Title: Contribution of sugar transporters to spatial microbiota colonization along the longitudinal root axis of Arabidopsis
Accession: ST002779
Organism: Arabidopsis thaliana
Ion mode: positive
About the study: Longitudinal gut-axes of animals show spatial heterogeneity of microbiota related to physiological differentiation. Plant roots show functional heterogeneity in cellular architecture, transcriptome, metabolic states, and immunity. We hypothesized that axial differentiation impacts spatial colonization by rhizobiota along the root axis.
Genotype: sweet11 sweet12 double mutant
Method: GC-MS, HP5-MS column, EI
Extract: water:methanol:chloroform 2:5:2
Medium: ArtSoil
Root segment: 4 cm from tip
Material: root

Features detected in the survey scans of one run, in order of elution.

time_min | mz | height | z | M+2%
21.62 | 218.0 | 4.0e3 | - | -
21.62 | 217.1 | 1.2e4 | - | -
21.62 | 129.0 | 5.7e3 | - | -
21.62 | 305.1 | 2.6e3 | - | -
21.62 | 319.1 | 2.4e3 | - | -
21.63 | 318.1 | 3.8e3 | - | -
21.63 | 289.1 | 2.5e3 | - | -
21.63 | 433.2 | 2.6e3 | - | -
21.83 | 370.1 | 5.1e3 | - | -
21.83 | 279.0 | 2.0e3 | - | -
21.83 | 369.1 | 1.2e4 | - | -
21.83 | 371.1 | 3.6e3 | 1 | 19
21.92 | 299.0 | 1.8e3 | - | -
21.94 | 129.0 | 1.0e4 | - | -
21.94 | 103.0 | 9.2e3 | - | -
21.94 | 117.0 | 4.6e3 | - | -
21.94 | 189.0 | 3.2e3 | - | -
21.94 | 229.1 | 2.7e3 | - | -
21.94 | 143.0 | 2.2e3 | - | -
21.95 | 169.1 | 9.5e3 | 1 | 12
21.95 | 243.1 | 9.3e3 | - | -
21.95 | 271.1 | 9.2e3 | 1 | 14
21.95 | 450.2 | 6.1e3 | 1 | 26
21.95 | 309.1 | 3.7e3 | 1 | -
21.95 | 319.1 | 3.5e3 | - | -
21.95 | 245.0 | 3.4e3 | 1 | -
21.95 | 244.1 | 2.8e3 | - | -
21.95 | 231.0 | 2.7e3 | - | -
21.95 | 232.0 | 2.5e3 | - | -
21.95 | 203.0 | 2.5e3 | - | -
21.95 | 206.1 | 2.4e3 | - | -
21.95 | 294.1 | 2.2e3 | - | -
21.95 | 293.1 | 2.2e3 | - | -
21.95 | 236.0 | 2.0e3 | - | -
21.95 | 130.0 | 2.0e3 | - | -
21.95 | 157.0 | 2.6e3 | - | -
21.95 | 235.0 | 2.4e3 | - | -
21.95 | 155.0 | 2.2e3 | - | -
21.95 | 105.0 | 1.9e3 | - | -
21.99 | 361.1 | 6.0e3 | - | -
21.99 | 230.1 | 4.9e3 | - | -
21.99 | 318.1 | 4.1e3 | - | -
21.99 | 433.2 | 3.5e3 | 1 | -
21.99 | 319.1 | 3.2e3 | - | -
21.99 | 97.0 | 3.2e3 | - | -
21.99 | 293.1 | 2.0e3 | - | -
21.99 | 306.1 | 1.7e3 | - | -
21.99 | 305.1 | 4.0e3 | - | -
22.15 | 125.9 | 3.9e3 | - | -
22.15 | 163.9 | 2.3e3 | - | -
22.15 | 247.0 | 1.9e3 | - | -
22.15 | 463.0 | 1.3e4 | 1 | 17
22.15 | 192.0 | 1.3e4 | - | -
22.15 | 161.0 | 8.2e3 | - | -
22.15 | 293.1 | 6.7e3 | - | -
22.15 | 203.0 | 5.7e3 | - | -
22.15 | 179.0 | 4.5e3 | - | -
22.15 | 337.0 | 3.9e3 | - | -
22.15 | 151.0 | 2.7e3 | - | -
22.15 | 251.0 | 1.6e4 | 1 | -
22.15 | 563.2 | 1.5e4 | 1 | -
22.15 | 249.0 | 1.5e4 | 1 | -
22.15 | 117.0 | 1.5e4 | - | -
22.15 | 235.1 | 1.4e4 | 1 | -
22.15 | 87.1 | 9.8e3 | - | -
22.15 | 537.0 | 9.3e3 | 1 | 18
22.15 | 474.1 | 9.0e3 | - | -
22.15 | 549.1 | 8.6e3 | - | -
22.15 | 387.0 | 7.5e3 | 1 | 26
22.15 | 263.0 | 7.3e3 | - | -
22.15 | 457.0 | 5.7e3 | 1 | -
22.15 | 405.0 | 5.7e3 | 1 | -
22.15 | 595.0 | 5.1e3 | 1 | -
22.15 | 562.2 | 4.1e3 | - | -
22.15 | 309.0 | 3.9e3 | - | -
22.15 | 85.0 | 3.8e3 | - | -
22.15 | 312.9 | 3.7e3 | 1 | -
22.15 | 155.9 | 3.5e3 | - | -
22.15 | 177.9 | 3.4e3 | - | -
22.15 | 277.1 | 3.2e3 | - | -
22.15 | 501.1 | 3.0e3 | - | -
22.15 | 162.0 | 2.8e3 | - | -
22.15 | 531.0 | 2.6e3 | 1 | -
22.15 | 597.0 | 2.2e3 | - | -
22.15 | 154.0 | 2.1e3 | - | -
22.15 | 338.0 | 2.0e3 | - | -
22.15 | 88.0 | 1.8e3 | - | -
22.16 | 579.2 | 1.7e4 | 1 | 21
22.16 | 323.0 | 1.5e4 | - | -
22.16 | 491.1 | 1.5e4 | 1 | 14
22.16 | 285.0 | 1.5e4 | 1 | 6
22.16 | 427.1 | 1.3e4 | - | -
22.16 | 533.1 | 1.2e4 | 1 | -
22.16 | 163.0 | 9.8e3 | - | -
22.16 | 225.1 | 9.7e3 | 1 | 7
22.16 | 177.0 | 9.3e3 | - | -
22.16 | 445.1 | 8.9e3 | 1 | 22
22.16 | 299.1 | 8.8e3 | 1 | -
22.16 | 383.0 | 8.6e3 | 1 | -
22.16 | 397.0 | 8.1e3 | 1 | -
